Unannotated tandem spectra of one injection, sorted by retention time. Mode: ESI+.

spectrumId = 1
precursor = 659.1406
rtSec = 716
mz,rel_int
309.275,999
175.129,504
117.088,332
233.173,249
505.339,236
115.071,224
310.278,218
447.294,200
621.417,190
311.293,161
389.241,158
157.117,138
483.347,131
563.382,122
657.496,102
349.261,96
137.109,95
425.305,92

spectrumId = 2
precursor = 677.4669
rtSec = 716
mz,rel_int
365.133,999
337.102,526
609.480,206
327.224,179
366.141,174
283.261,130
675.516,107
610.484,81
338.106,77
611.494,60
328.231,53
613.514,34
284.266,31
307.262,27
365.084,20
674.544,20
674.499,19
339.110,18

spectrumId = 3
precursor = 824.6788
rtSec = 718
mz,rel_int
255.228,999
824.682,158
256.232,103
283.259,98
822.240,95
821.618,75
385.307,69
193.168,61
821.669,60
163.143,58
131.070,58
133.083,56
307.261,53
613.515,52
311.288,51
242.144,48
173.073,46
261.106,46

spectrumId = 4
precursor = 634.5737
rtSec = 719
mz,rel_int
283.260,999
319.184,224
247.236,211
284.264,133
311.293,109
121.097,108
320.191,74
135.113,70
632.496,69
631.491,66
265.250,62
107.079,52
355.251,50
109.099,50
285.268,47
171.136,41
227.198,39
165.156,39

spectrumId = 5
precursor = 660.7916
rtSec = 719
mz,rel_int
175.129,999
309.275,949
233.172,767
117.086,675
447.292,663
291.214,561
157.118,510
505.336,438
563.375,389
310.280,370
186.121,352
621.419,307
389.251,256
115.071,199
234.178,199
349.258,191
176.137,186
244.165,180

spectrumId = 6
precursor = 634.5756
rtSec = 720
mz,rel_int
283.261,999
265.251,299
319.185,235
247.238,234
311.298,147
632.495,140
284.265,135
320.191,130
631.496,115
135.113,75
149.128,69
255.227,67
123.113,53
137.128,53
248.239,49
150.133,48
307.262,48
125.126,43

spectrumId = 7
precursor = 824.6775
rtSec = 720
mz,rel_int
255.228,999
824.683,196
256.234,111
822.603,110
242.218,102
614.517,87
409.271,85
131.065,80
241.210,79
261.106,70
283.172,65
822.237,61
333.192,61
99.070,60
151.112,60
261.213,59
169.191,55
117.095,54

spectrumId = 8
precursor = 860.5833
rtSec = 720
mz,rel_int
792.594,999
793.594,467
794.607,145
680.606,116
858.672,94
858.610,84
857.655,81
163.143,57
337.102,53
856.570,52
137.131,51
149.133,51
827.591,51
341.240,50
329.246,47
151.104,46
856.713,45
353.314,45

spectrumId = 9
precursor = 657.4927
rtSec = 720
mz,rel_int
309.276,999
175.129,349
117.087,264
310.282,263
233.172,238
447.290,213
311.290,168
291.217,161
655.537,159
283.262,156
425.305,150
309.227,141
505.333,141
409.271,137
467.810,125
186.123,120
367.274,120
654.532,118

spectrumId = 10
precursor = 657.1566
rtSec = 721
mz,rel_int
309.278,999
233.173,335
311.291,263
655.533,209
310.279,206
447.286,201
563.380,158
291.211,149
117.087,143
215.148,141
175.131,131
389.250,131
621.424,125
186.120,111
505.330,109
285.241,108
173.111,102
587.496,99

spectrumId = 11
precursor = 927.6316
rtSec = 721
mz,rel_int
613.518,999
337.105,913
365.135,618
614.526,405
338.105,404
792.602,386
793.602,280
227.201,231
927.645,160
925.644,156
587.503,149
429.083,144
924.011,117
925.713,112
924.684,111
133.080,107
609.497,91
356.055,87

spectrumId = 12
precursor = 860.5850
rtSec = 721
mz,rel_int
792.594,999
793.597,470
662.609,121
226.945,108
794.585,94
794.635,84
857.611,84
857.683,69
856.622,66
252.875,65
667.780,61
99.074,58
814.563,58
856.664,56
333.194,55
680.613,55
151.110,53
463.302,53

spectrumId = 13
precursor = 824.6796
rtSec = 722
mz,rel_int
255.229,999
824.677,327
256.237,211
325.122,157
822.228,139
822.632,132
184.068,113
821.662,111
175.114,108
257.238,107
541.317,106
337.305,105
625.453,105
301.172,103
380.266,99
822.561,98
380.766,96
249.150,95

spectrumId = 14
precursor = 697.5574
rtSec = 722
mz,rel_int
697.558,999
695.578,247
255.233,147
441.315,83
401.222,81
118.045,80
256.233,79
358.241,76
442.342,76
160.119,75
305.246,70
677.564,68
413.262,67
135.113,66
177.088,64
247.303,63
385.235,62
413.287,62

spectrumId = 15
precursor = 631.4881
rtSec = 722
mz,rel_int
283.262,999
319.186,323
284.264,210
265.249,198
247.241,168
631.484,136
135.113,135
163.142,98
311.294,87
149.134,71
123.113,67
320.193,64
109.096,60
629.467,60
153.125,51
353.238,50
307.262,49
165.164,47

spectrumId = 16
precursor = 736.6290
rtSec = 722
mz,rel_int
255.228,999
256.235,126
257.235,89
733.539,71
667.446,58
283.264,53
133.081,52
297.279,51
733.577,45
734.576,39
411.357,35
609.483,34
135.076,32
241.229,32
666.534,32
599.481,32
301.182,32
253.209,31

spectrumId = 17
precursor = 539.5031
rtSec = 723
mz,rel_int
537.448,999
135.114,270
161.093,162
107.081,134
247.244,128
155.140,114
151.146,105
181.162,105
111.108,104
153.124,102
109.096,100
237.159,99
191.181,96
121.095,89
299.305,83
133.094,82
179.105,82
137.129,77

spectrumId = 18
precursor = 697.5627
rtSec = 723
mz,rel_int
697.558,999
695.568,210
361.245,94
694.563,89
695.496,84
695.976,69
249.142,63
678.565,63
213.112,62
413.272,62
680.619,59
344.290,58
333.285,57
255.226,56
311.281,56
435.227,56
119.083,55
150.102,55

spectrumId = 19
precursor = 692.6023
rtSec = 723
mz,rel_int
255.230,999
689.526,187
667.457,167
667.778,157
283.267,154
668.123,154
690.580,108
323.897,92
389.257,83
151.111,77
100.108,68
292.209,66
349.199,66
113.133,65
512.670,65
554.369,64
625.444,64
668.452,61

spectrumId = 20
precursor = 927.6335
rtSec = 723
mz,rel_int
337.104,999
613.514,899
614.516,332
365.133,322
792.594,213
338.107,148
793.591,148
925.631,129
927.634,111
227.201,99
611.497,96
612.517,83
226.958,76
311.304,76
925.775,76
283.265,71
152.074,61
301.706,58

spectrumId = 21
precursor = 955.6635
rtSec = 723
mz,rel_int
365.132,999
613.518,420
614.524,271
639.536,199
366.145,108
337.113,107
325.269,80
109.099,74
338.091,65
640.523,65
145.103,61
95.081,60
883.672,57
273.191,56
331.258,53
955.670,52
173.158,51
226.952,51

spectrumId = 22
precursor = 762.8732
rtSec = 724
mz,rel_int
175.130,999
117.087,816
447.290,571
233.175,560
505.338,544
157.120,445
438.285,412
679.461,383
737.508,369
621.413,354
273.186,323
186.121,314
291.218,282
409.262,278
349.259,263
563.382,246
445.237,242
302.207,235

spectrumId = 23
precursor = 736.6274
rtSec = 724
mz,rel_int
255.230,999
256.235,137
733.575,118
283.268,116
736.619,96
411.361,79
734.590,61
613.508,44
412.373,42
315.286,39
466.292,39
641.420,38
207.132,35
85.096,33
255.180,32
236.134,30
289.148,30
146.985,29

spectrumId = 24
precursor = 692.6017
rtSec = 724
mz,rel_int
255.230,999
256.237,235
690.566,228
689.560,141
692.606,115
283.258,110
667.474,94
667.797,91
299.257,79
242.924,63
495.811,61
229.142,58
187.107,53
111.107,51
277.172,51
83.078,50
135.113,49
261.148,49

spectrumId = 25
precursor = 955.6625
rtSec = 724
mz,rel_int
365.135,999
613.512,354
639.524,280
366.139,244
226.958,170
337.105,128
614.515,121
640.533,87
209.154,79
953.779,78
281.246,71
615.528,59
953.694,57
611.498,56
166.124,50
513.385,50
645.532,45
117.085,44

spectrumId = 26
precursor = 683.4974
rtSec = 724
mz,rel_int
613.519,999
365.135,879
366.135,834
680.595,561
337.102,542
681.565,502
338.106,492
614.527,431
367.142,399
389.262,175
115.071,160
175.128,148
679.468,143
313.195,138
466.300,123
233.173,120
247.243,119
108.082,115

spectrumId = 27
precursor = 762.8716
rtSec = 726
mz,rel_int
175.129,999
233.173,930
505.338,593
117.088,535
447.294,529
157.118,510
157.101,493
496.329,451
291.212,428
621.414,400
525.352,383
445.233,374
737.495,345
759.568,325
563.374,319
679.461,316
115.070,311
760.577,279

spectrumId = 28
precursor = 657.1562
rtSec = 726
mz,rel_int
309.277,999
310.277,370
655.500,185
117.087,142
653.523,132
175.130,127
447.290,126
654.531,107
389.256,104
283.258,94
311.292,88
429.277,86
186.120,83
283.296,73
407.291,63
505.332,63
233.167,62
621.465,60

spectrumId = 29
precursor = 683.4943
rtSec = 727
mz,rel_int
613.512,999
365.133,980
366.137,726
337.102,661
681.556,487
233.171,475
614.519,351
681.602,321
680.602,258
679.449,220
338.105,190
175.130,188
367.144,164
157.124,155
387.233,152
403.244,152
363.252,147
563.382,142

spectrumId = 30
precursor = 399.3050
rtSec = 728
mz,rel_int
399.303,999
187.137,109
265.051,71
346.339,65
158.104,57
262.108,45

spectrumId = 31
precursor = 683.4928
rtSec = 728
mz,rel_int
366.138,999
613.517,937
337.104,838
365.135,801
614.513,691
338.107,625
233.175,524
117.087,457
367.140,417
681.561,375
681.599,355
680.596,324
234.177,254
615.521,228
157.116,225
186.120,220
389.251,216
679.467,210

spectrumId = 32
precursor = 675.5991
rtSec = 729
mz,rel_int
365.133,999
337.103,474
673.510,209
609.483,109
283.260,96
673.458,77
327.227,50
389.261,48
610.477,47
525.848,45
133.097,44
366.135,41
506.337,40
135.073,35
167.103,34
611.489,34
466.292,34
309.224,33

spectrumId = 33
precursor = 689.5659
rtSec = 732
mz,rel_int
255.229,999
687.131,678
686.801,467
687.470,417
689.563,376
687.518,154
686.120,150
686.458,122
379.280,109
687.810,105
615.520,105
403.245,103
404.243,87
380.247,75
447.308,73
686.529,70
283.260,69
631.477,68

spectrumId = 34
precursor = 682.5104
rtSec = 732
mz,rel_int
365.136,999
337.103,591
366.136,392
338.104,213
613.515,199
117.087,177
175.130,169
233.172,167
311.290,141
447.293,126
367.140,112
614.516,99
679.457,99
115.072,93
621.412,92
186.119,82
505.339,80
157.118,66

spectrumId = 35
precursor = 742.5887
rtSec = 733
mz,rel_int
742.594,999
739.590,265
740.627,245
411.366,218
613.517,145
609.427,124
740.579,120
226.951,117
609.473,101
404.252,99
459.319,98
687.479,93
673.512,92
137.124,92
603.495,90
117.089,87
460.322,85
109.122,84

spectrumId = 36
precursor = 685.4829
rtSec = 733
mz,rel_int
175.130,999
117.085,937
563.378,554
233.173,524
505.332,513
157.118,503
273.184,446
447.290,403
679.461,395
389.242,390
683.537,350
621.414,339
311.288,330
186.121,316
115.070,309
244.161,302
506.337,294
503.321,290

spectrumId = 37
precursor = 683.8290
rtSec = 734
mz,rel_int
613.514,999
175.130,991
389.251,766
366.140,763
233.171,752
505.335,659
365.133,628
621.417,585
117.088,576
447.291,568
157.120,534
563.371,480
338.104,409
679.457,389
291.217,385
115.071,364
186.124,334
467.311,310

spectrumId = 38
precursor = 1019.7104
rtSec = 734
mz,rel_int
1016.729,999
1019.710,791
1017.724,610
1016.217,555
1017.229,479
1015.719,271
1018.201,266
563.369,197
175.129,190
273.196,156
407.295,153
309.277,150
233.176,144
505.846,137
99.075,132
186.117,131
244.165,129
854.566,119

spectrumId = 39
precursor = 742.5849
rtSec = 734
mz,rel_int
742.592,999
740.595,227
739.628,190
609.477,146
289.170,137
687.130,130
739.551,127
247.136,118
211.010,115
411.355,104
327.223,98
205.200,94
121.096,91
403.244,90
154.127,89
235.235,89
740.519,89
133.099,88

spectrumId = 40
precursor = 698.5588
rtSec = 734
mz,rel_int
698.559,999
401.226,388
696.585,345
631.468,343
695.592,220
696.541,206
695.549,196
309.277,184
233.072,166
187.023,161
151.109,158
196.124,146
247.215,134
681.584,122
560.501,117
300.142,115
637.508,115
108.048,112

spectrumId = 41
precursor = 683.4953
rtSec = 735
mz,rel_int
366.139,999
365.135,921
233.172,918
447.291,611
117.086,595
175.129,567
291.214,549
613.516,546
338.105,503
679.454,420
337.103,380
505.333,371
157.118,368
389.255,359
244.164,352
186.121,348
621.422,322
563.381,288

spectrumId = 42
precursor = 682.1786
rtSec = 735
mz,rel_int
365.134,999
337.103,448
366.137,313
338.105,135
117.087,132
175.129,130
233.172,113
613.515,113
621.416,111
680.595,93
505.327,82
447.292,81
679.458,80
389.249,68
291.214,66
99.077,54
157.118,53
283.260,50

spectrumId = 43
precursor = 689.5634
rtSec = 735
mz,rel_int
687.469,999
687.132,910
686.797,823
689.567,525
255.229,519
687.797,332
379.280,290
686.461,239
403.241,233
686.125,145
615.525,96
283.258,95
297.276,89
89.058,84
409.261,80
687.384,77
284.263,60
686.517,60

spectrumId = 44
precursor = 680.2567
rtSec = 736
mz,rel_int
365.134,999
337.103,501
366.137,205
338.106,98
613.516,95
117.087,87
175.131,65
233.171,64
563.375,53
291.215,45
505.329,44
621.419,41
389.249,40
614.515,33
157.119,32
447.296,28
99.074,24
339.112,23

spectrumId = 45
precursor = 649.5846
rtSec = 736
mz,rel_int
337.102,999
255.230,165
338.105,162
256.231,45
647.554,23
647.488,22

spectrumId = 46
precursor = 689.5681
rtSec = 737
mz,rel_int
687.133,999
686.797,833
689.572,795
687.468,642
255.229,616
687.804,438
379.283,189
403.245,182
686.466,170
615.528,103
297.275,95
525.873,92
667.804,81
616.526,79
679.460,79
495.831,76
505.340,74
467.310,73

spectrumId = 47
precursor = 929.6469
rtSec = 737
mz,rel_int
337.106,999
613.518,928
365.137,475
614.514,456
338.103,317
587.493,229
927.743,218
925.689,195
325.273,187
929.660,179
927.683,174
587.450,150
615.522,145
926.759,131
611.484,118
366.137,117
616.523,110
400.374,94

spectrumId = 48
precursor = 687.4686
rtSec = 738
mz,rel_int
687.468,999
679.453,749
389.249,659
447.292,653
621.420,525
409.264,492
563.372,443
273.184,439
505.339,433
175.129,426
186.122,389
311.291,369
117.088,366
496.322,358
233.170,340
438.286,330
313.197,318
291.215,317

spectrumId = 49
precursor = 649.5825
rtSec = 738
mz,rel_int
337.102,999
255.229,210
338.106,133
256.231,53
647.472,34
647.559,12
646.543,11

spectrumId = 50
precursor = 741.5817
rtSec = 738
mz,rel_int
741.582,999
283.259,338
739.586,217
738.607,177
739.535,119
737.631,112
397.386,105
219.171,102
337.102,99
363.260,93
411.364,83
255.225,82
609.488,80
610.493,80
614.525,79
737.528,78
175.116,75
375.244,75

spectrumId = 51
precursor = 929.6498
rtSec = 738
mz,rel_int
613.517,999
337.103,705
614.522,450
365.135,263
338.103,226
929.653,214
927.734,166
925.714,135
927.667,131
587.490,121
281.248,102
226.948,93
926.673,84
513.390,75
366.135,68
616.526,66
444.000,63
926.770,63

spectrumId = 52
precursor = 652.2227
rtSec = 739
mz,rel_int
337.102,999
338.104,199
255.229,95
339.108,26
183.098,20
256.229,20
283.269,14
650.500,10

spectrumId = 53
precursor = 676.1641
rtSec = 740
mz,rel_int
365.134,999
337.102,446
366.139,114
338.106,50
233.171,42
447.291,41
175.129,38
621.422,37
291.211,32
309.275,32
563.372,32
673.500,31
389.249,29
609.477,28
674.534,26
197.112,23
349.254,23
215.121,20

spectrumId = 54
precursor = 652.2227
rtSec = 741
mz,rel_int
337.103,999
338.107,169
255.231,75
256.229,44
339.104,36

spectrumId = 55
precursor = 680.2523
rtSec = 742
mz,rel_int
365.132,999
337.102,445
366.135,177
505.329,109
175.130,105
389.246,102
447.289,98
117.087,96
233.172,91
621.420,81
338.106,74
563.373,66
157.120,56
622.422,46
99.074,44
367.139,35
291.213,29
331.206,29

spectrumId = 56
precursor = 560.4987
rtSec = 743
mz,rel_int
560.498,999
264.265,269
541.399,132
333.272,90
243.214,81
249.148,79
112.073,64
352.369,63
245.104,62
351.121,61
158.935,60
446.305,59
225.158,58
558.389,57
236.230,53

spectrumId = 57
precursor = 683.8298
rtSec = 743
mz,rel_int
175.129,999
233.172,880
447.290,785
505.334,726
679.458,719
186.120,660
563.375,617
389.250,596
117.087,543
215.143,495
621.413,494
291.216,462
273.185,445
380.244,412
438.282,358
244.162,348
409.262,345
157.119,333

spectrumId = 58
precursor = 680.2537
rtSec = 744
mz,rel_int
365.134,999
337.103,377
366.138,171
233.172,149
447.292,120
175.129,112
338.106,112
563.375,110
117.086,107
621.411,99
505.330,83
115.072,67
389.252,67
157.118,53
613.516,34
291.214,29
677.443,29
367.137,28

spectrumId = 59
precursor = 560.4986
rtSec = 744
mz,rel_int
560.496,999
325.194,227
264.265,176
180.183,98
282.275,96
107.083,92
255.225,91
337.109,90
139.120,86
97.061,74
374.221,73
557.406,72
303.236,72
164.111,69
542.521,66
365.136,63
265.244,63
358.308,63

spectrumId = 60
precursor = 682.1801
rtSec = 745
mz,rel_int
365.135,999
337.103,477
233.173,346
175.130,335
366.137,318
117.087,281
447.294,278
679.461,225
621.421,220
389.252,212
505.334,199
157.119,184
563.375,174
273.184,149
244.165,132
186.120,120
291.216,119
338.109,119

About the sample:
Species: Homo sapiens
MS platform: maXis
Study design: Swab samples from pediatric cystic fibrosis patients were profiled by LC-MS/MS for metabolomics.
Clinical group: pediatric cystic fibrosis
Method: maXis LC-MS/MS
Title: Pediatric CF samples
